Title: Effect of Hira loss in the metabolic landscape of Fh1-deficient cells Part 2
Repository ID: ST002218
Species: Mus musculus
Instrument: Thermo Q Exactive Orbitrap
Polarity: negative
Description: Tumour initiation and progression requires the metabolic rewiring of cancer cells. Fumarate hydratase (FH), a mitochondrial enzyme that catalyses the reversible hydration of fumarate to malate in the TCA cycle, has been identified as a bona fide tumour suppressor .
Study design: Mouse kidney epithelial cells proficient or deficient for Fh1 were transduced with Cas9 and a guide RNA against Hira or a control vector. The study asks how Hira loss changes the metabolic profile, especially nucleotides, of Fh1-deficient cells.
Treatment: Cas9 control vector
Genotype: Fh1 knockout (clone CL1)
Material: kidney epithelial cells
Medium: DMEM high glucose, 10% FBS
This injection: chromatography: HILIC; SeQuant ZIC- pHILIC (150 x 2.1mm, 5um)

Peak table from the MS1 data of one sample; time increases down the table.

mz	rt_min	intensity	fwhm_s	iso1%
130.103	4.62	2.3e5	16	-
103.015	4.62	1.3e5	29	-
223.134	4.62	1.2e5	177	-
355.098	4.62	1.1e5	23	-
130.107	4.62	1.1e5	11	-
116.035	4.64	8.2e5	23	-
130.083	4.64	4.7e5	16	-
130.083	4.64	3.9e5	6	-
386.183	4.64	1.7e5	59	-
214.071	4.64	1.6e5	218	-
250.037	4.64	1.6e5	25	-
219.186	4.64	1.3e5	89	-
119.071	4.64	1.0e5	160	-
301.121	4.64	9.8e4	6	-
194.029	4.64	8.6e4	24	-
96.970	4.66	5.5e5	53	-
130.101	4.66	2.6e5	6	-
104.035	4.66	2.5e5	28	-
377.143	4.66	2.2e5	40	-
130.075	4.66	1.5e5	9	-
130.046	4.66	1.3e5	9	-
130.099	4.66	1.1e5	11	-
199.134	4.66	1.0e5	164	-
87.009	4.68	4.6e5	113	-
342.135	4.68	1.1e5	42	-
130.105	4.68	9.9e4	13	-
231.023	4.70	1.1e5	30	-
267.074	4.74	2.7e5	18	-
260.129	4.74	1.3e5	43	-
169.066	4.74	9.9e4	175	-
189.040	4.77	7.5e5	26	-
115.040	4.79	4.8e5	23	5
148.037	4.79	1.9e5	19	-
127.051	4.79	1.1e5	25	-
124.991	4.81	6.8e5	23	-
238.128	4.81	6.4e5	79	-
112.052	4.81	5.0e5	49	-
115.921	4.81	1.7e5	33	-
343.064	4.81	1.1e5	23	-
268.003	4.81	1.0e5	19	-
303.145	4.81	1.0e5	62	-
322.009	4.83	6.5e5	19	-
188.036	4.83	3.1e5	25	-
340.132	4.83	1.6e5	21	-
170.082	4.83	1.4e5	132	-
139.007	4.83	1.3e5	53	-
244.032	4.83	9.8e4	16	-
148.054	4.83	9.3e4	18	-
283.069	4.83	8.8e4	19	-
360.135	4.83	8.7e4	15	-
203.067	4.85	1.2e6	26	8
219.098	4.85	3.2e5	29	-
148.049	4.85	2.2e5	30	-
148.026	4.85	1.3e5	9	-
100.041	4.87	3.8e5	24	-
337.088	4.87	3.2e5	24	-
359.070	4.87	1.5e5	20	-
321.073	4.87	1.3e5	16	-
397.199	4.87	9.8e4	10	-
131.071	4.87	8.9e4	94	-
359.132	4.89	6.2e5	19	-
490.110	4.89	1.5e5	14	-
367.118	4.89	9.9e4	34	-
323.009	4.89	8.6e4	16	-
297.095	4.91	4.0e5	14	-
173.057	4.91	3.0e5	28	-
156.067	4.91	2.4e5	99	-
233.021	4.91	2.0e5	15	-
261.055	4.91	1.7e5	52	-
307.167	4.91	1.1e5	74	-
177.034	4.91	9.4e4	30	-
570.220	4.91	9.0e4	15	-
553.240	4.91	8.6e4	18	-
117.046	4.91	8.6e4	5	-
167.035	4.91	8.5e4	29	-
149.043	4.93	3.2e5	19	-
320.081	4.93	1.6e5	15	-
164.039	4.93	1.5e5	20	-
530.164	4.93	1.4e5	14	-
148.061	4.93	1.2e5	14	-
148.024	4.93	1.2e5	10	-
116.929	4.95	2.8e5	132	-
310.130	4.95	1.3e5	68	-
232.026	4.95	1.0e5	25	-
467.184	4.97	1.8e5	31	23
147.030	4.97	1.2e5	179	-
172.958	4.97	9.2e4	30	-
241.145	4.99	2.4e5	156	-
106.041	4.99	1.7e5	9	-
244.119	4.99	1.2e5	57	-
240.143	4.99	1.2e5	155	-
194.906	4.99	1.1e5	40	-
369.134	5.02	2.4e5	14	-
137.036	5.02	1.3e5	65	-
242.104	5.02	9.2e4	60	-
121.051	5.04	5.7e5	16	-
115.004	5.06	6.5e5	9	7
374.116	5.06	2.4e5	11	-
227.093	5.06	1.0e5	143	-
444.199	5.08	1.3e5	25	-
155.046	5.10	1.8e5	43	-
96.970	5.14	5.3e5	36	-
128.072	5.14	1.2e5	93	-
436.153	5.14	1.1e5	36	-
308.058	5.16	1.6e5	158	-
173.082	5.16	1.4e5	60	-
203.092	5.16	1.1e5	9	-
225.055	5.18	2.3e5	35	-
256.094	5.18	2.2e5	31	12
255.110	5.18	1.0e5	38	-
377.048	5.20	2.7e5	19	-
640.243	5.23	6.3e5	19	39
306.077	5.23	2.5e5	29	-
116.051	5.23	2.5e5	19	-
204.080	5.23	1.4e5	20	-
135.971	5.23	1.2e5	159	-
626.262	5.23	8.7e4	25	-
96.009	5.27	3.4e5	230	-
655.227	5.27	2.0e5	18	41
222.098	5.27	1.5e5	25	-
288.060	5.27	1.4e5	21	-
323.042	5.27	1.3e5	24	-
219.167	5.27	1.2e5	147	-
273.077	5.27	1.1e5	26	-
445.129	5.27	9.2e4	16	-
285.094	5.27	9.1e4	21	-
225.065	5.29	6.3e5	29	12
115.040	5.29	5.0e5	79	-
424.173	5.29	2.4e5	18	29
866.316	5.29	1.6e5	18	-
851.332	5.29	1.3e5	24	52
625.259	5.31	2.9e5	26	-
155.108	5.31	1.6e5	197	-
274.105	5.31	1.5e5	25	-
203.073	5.31	1.3e5	18	-
451.137	5.31	1.3e5	25	23
73.030	5.33	8.2e5	11	-
113.036	5.33	5.9e5	39	-
219.164	5.33	1.3e5	165	-
301.060	5.33	1.2e5	16	-
259.130	5.33	9.2e4	54	-
265.057	5.39	1.2e5	34	-
96.970	5.41	4.8e5	13	-
392.127	5.41	1.8e5	36	-
378.116	5.41	1.2e5	25	-
106.041	5.43	1.6e5	9	-
109.041	5.43	1.4e5	57	-
309.059	5.46	9.9e4	20	-
129.056	5.48	3.6e5	8	-
389.158	5.48	1.1e5	23	-
85.030	5.50	6.3e5	52	-
180.034	5.56	6.0e5	33	8
112.052	5.60	4.6e5	18	-
146.082	5.60	3.6e5	9	-
242.078	5.60	8.8e4	20	-
117.075	5.65	2.6e5	6	-
121.030	5.69	1.2e6	29	-
146.082	5.73	4.4e5	18	-
243.062	5.79	1.2e6	19	12
283.078	5.79	3.2e5	67	10
117.075	5.83	1.1e6	10	-
112.052	5.86	4.3e5	14	-
84.009	5.86	3.7e5	75	-
156.067	5.88	2.2e5	5	-
95.980	5.88	1.0e5	169	-
256.060	5.90	1.2e5	28	-
121.030	5.92	1.2e6	13	-
390.189	5.92	1.6e5	30	-
219.187	5.92	1.2e5	122	-
222.098	5.94	1.7e5	20	-
164.093	5.94	1.3e5	15	-
294.180	5.94	1.1e5	121	-
206.067	5.96	2.2e5	49	-
381.204	5.98	2.9e5	46	25
116.076	5.98	2.2e5	23	-
115.921	5.98	1.4e5	35	-
123.902	5.98	1.1e5	65	-
116.066	5.98	9.2e4	19	-
73.030	6.00	8.7e5	15	-
467.184	6.00	1.1e5	35	-
421.169	6.00	8.8e4	77	-
111.045	6.00	8.8e4	104	-
152.996	6.02	2.1e5	50	-
233.078	6.04	6.1e5	20	-
206.047	6.04	4.0e5	78	-
106.041	6.04	1.6e5	10	-
313.004	6.04	1.3e5	19	-
117.069	6.04	1.3e5	18	-
342.135	6.04	9.8e4	35	-
296.074	6.06	5.0e5	18	10
355.098	6.06	1.9e5	73	-
269.055	6.06	1.6e5	18	-
315.002	6.06	1.1e5	19	-
235.121	6.06	9.0e4	44	-
238.109	6.08	4.5e5	162	-
143.046	6.08	3.6e5	18	-
80.965	6.08	2.9e5	43	-
201.077	6.08	1.6e5	146	-
403.184	6.08	1.6e5	21	-
144.030	6.08	1.1e5	41	-
